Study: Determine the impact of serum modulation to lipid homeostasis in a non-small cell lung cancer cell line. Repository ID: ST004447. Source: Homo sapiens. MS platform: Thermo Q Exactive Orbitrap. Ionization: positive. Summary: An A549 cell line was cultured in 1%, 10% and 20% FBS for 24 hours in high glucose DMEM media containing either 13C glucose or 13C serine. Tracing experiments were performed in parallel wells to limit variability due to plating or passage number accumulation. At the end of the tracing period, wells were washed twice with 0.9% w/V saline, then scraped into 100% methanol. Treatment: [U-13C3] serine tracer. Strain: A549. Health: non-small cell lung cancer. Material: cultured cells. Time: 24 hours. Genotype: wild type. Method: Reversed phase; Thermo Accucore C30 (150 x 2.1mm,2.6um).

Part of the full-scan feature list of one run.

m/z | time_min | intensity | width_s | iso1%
544.456 | 17.46 | 2.6e5 | 9 | -
273.339 | 17.46 | 1.6e5 | 9 | -
1012.789 | 17.46 | 1.4e5 | 5 | -
752.556 | 17.46 | 1.2e5 | 8 | -
484.346 | 17.46 | 1.1e5 | 6 | -
858.598 | 17.47 | 4.9e5 | 27 | 63
493.471 | 17.47 | 4.3e5 | 32 | -
676.525 | 17.47 | 3.8e5 | 8 | 48
797.507 | 17.47 | 3.2e5 | 7 | -
556.172 | 17.47 | 1.4e5 | 51 | -
1083.799 | 17.48 | 2.7e5 | 7 | 83
762.528 | 17.48 | 2.4e5 | 6 | -
822.584 | 17.48 | 2.2e5 | 14 | -
1082.318 | 17.48 | 2.2e5 | 5 | -
788.473 | 17.48 | 1.8e5 | 7 | -
549.413 | 17.48 | 1.2e5 | 6 | -
371.325 | 17.48 | 1.2e5 | 15 | -
694.328 | 17.48 | 1.2e5 | 5 | -
738.539 | 17.48 | 1.1e5 | 5 | -
784.515 | 17.48 | 1.0e5 | 6 | -
813.494 | 17.49 | 3.8e5 | 9 | -
1093.309 | 17.49 | 2.7e5 | 7 | 128
470.258 | 17.49 | 1.3e5 | 17 | -
742.025 | 17.50 | 4.8e5 | 3 | -
1106.819 | 17.50 | 2.9e5 | 6 | -
1271.058 | 17.50 | 2.8e5 | 3 | -
740.044 | 17.50 | 2.8e5 | 6 | 113
1249.075 | 17.50 | 2.5e5 | 5 | 78
1094.288 | 17.50 | 2.2e5 | 5 | 125
596.166 | 17.50 | 2.0e5 | 9 | -
729.056 | 17.51 | 4.2e5 | 5 | 62
760.625 | 17.51 | 3.9e5 | 5 | -
1083.296 | 17.51 | 2.3e5 | 5 | -
630.329 | 17.51 | 1.7e5 | 15 | -
588.603 | 17.51 | 1.5e5 | 3 | -
614.178 | 17.51 | 1.1e5 | 15 | -
888.626 | 17.52 | 3.9e5 | 16 | 41
271.311 | 17.52 | 3.6e5 | 5 | -
712.335 | 17.52 | 2.5e5 | 3 | -
1092.808 | 17.52 | 2.2e5 | 5 | -
661.525 | 17.52 | 1.7e5 | 5 | -
564.522 | 17.52 | 1.6e5 | 5 | -
1096.306 | 17.53 | 4.4e5 | 5 | 106
524.529 | 17.53 | 4.3e5 | 5 | -
1107.295 | 17.53 | 3.9e5 | 10 | 141
507.525 | 17.53 | 2.7e5 | 4 | -
1106.317 | 17.53 | 2.6e5 | 5 | -
324.201 | 17.53 | 2.4e5 | 227 | -
1149.786 | 17.53 | 2.3e5 | 6 | 72
373.097 | 17.53 | 1.6e5 | 48 | -
730.057 | 17.53 | 1.5e5 | 7 | -
581.502 | 17.53 | 1.4e5 | 3 | -
497.257 | 17.53 | 1.3e5 | 15 | -
425.309 | 17.53 | 9.9e4 | 21 | -
542.540 | 17.54 | 6.0e5 | 5 | -
811.286 | 17.54 | 4.6e5 | 6 | 43
970.650 | 17.54 | 3.6e5 | 9 | 81
758.283 | 17.54 | 2.7e5 | 7 | -
399.249 | 17.54 | 1.7e5 | 27 | -
888.439 | 17.54 | 1.6e5 | 16 | -
767.528 | 17.55 | 3.8e5 | 7 | -
384.294 | 17.55 | 2.4e5 | 32 | -
794.259 | 17.55 | 2.1e5 | 9 | -
860.602 | 17.55 | 1.4e5 | 20 | -
695.459 | 17.55 | 1.4e5 | 18 | -
878.573 | 17.55 | 1.3e5 | 5 | -
1038.804 | 17.55 | 1.1e5 | 5 | -
642.322 | 17.56 | 3.1e5 | 72 | -
1094.826 | 17.56 | 2.7e5 | 5 | 83
587.272 | 17.56 | 2.3e5 | 54 | -
732.798 | 17.56 | 1.9e5 | 10 | -
751.526 | 17.56 | 1.8e5 | 5 | -
705.523 | 17.56 | 1.8e5 | 12 | -
1105.816 | 17.56 | 1.7e5 | 7 | -
732.301 | 17.56 | 1.5e5 | 6 | 73
388.392 | 17.56 | 1.5e5 | 18 | -
512.378 | 17.56 | 1.4e5 | 6 | -
358.366 | 17.56 | 9.2e4 | 6 | -
1124.328 | 17.57 | 1.9e5 | 6 | -
244.279 | 17.57 | 1.6e5 | 18 | -
518.492 | 17.57 | 1.5e5 | 5 | -
512.414 | 17.57 | 1.4e5 | 10 | -
522.595 | 17.58 | 6.1e5 | 9 | 43
812.491 | 17.58 | 5.3e5 | 14 | -
245.246 | 17.58 | 3.8e5 | 17 | -
904.588 | 17.58 | 3.4e5 | 6 | -
745.046 | 17.58 | 2.7e5 | 9 | -
751.569 | 17.58 | 2.4e5 | 8 | -
816.503 | 17.58 | 2.3e5 | 19 | -
338.180 | 17.58 | 1.7e5 | 251 | -
1000.285 | 17.58 | 1.6e5 | 5 | -
732.021 | 17.58 | 1.0e5 | 4 | -
245.249 | 17.58 | 1.0e5 | 4 | -
786.501 | 17.58 | 2.5e5 | 6 | -
338.216 | 17.58 | 1.8e5 | 62 | -
846.596 | 17.58 | 1.5e5 | 6 | -
804.486 | 17.58 | 1.3e5 | 3 | -
666.496 | 17.59 | 2.9e5 | 8 | -
536.502 | 17.59 | 2.3e5 | 6 | -
732.342 | 17.59 | 2.1e5 | 5 | -
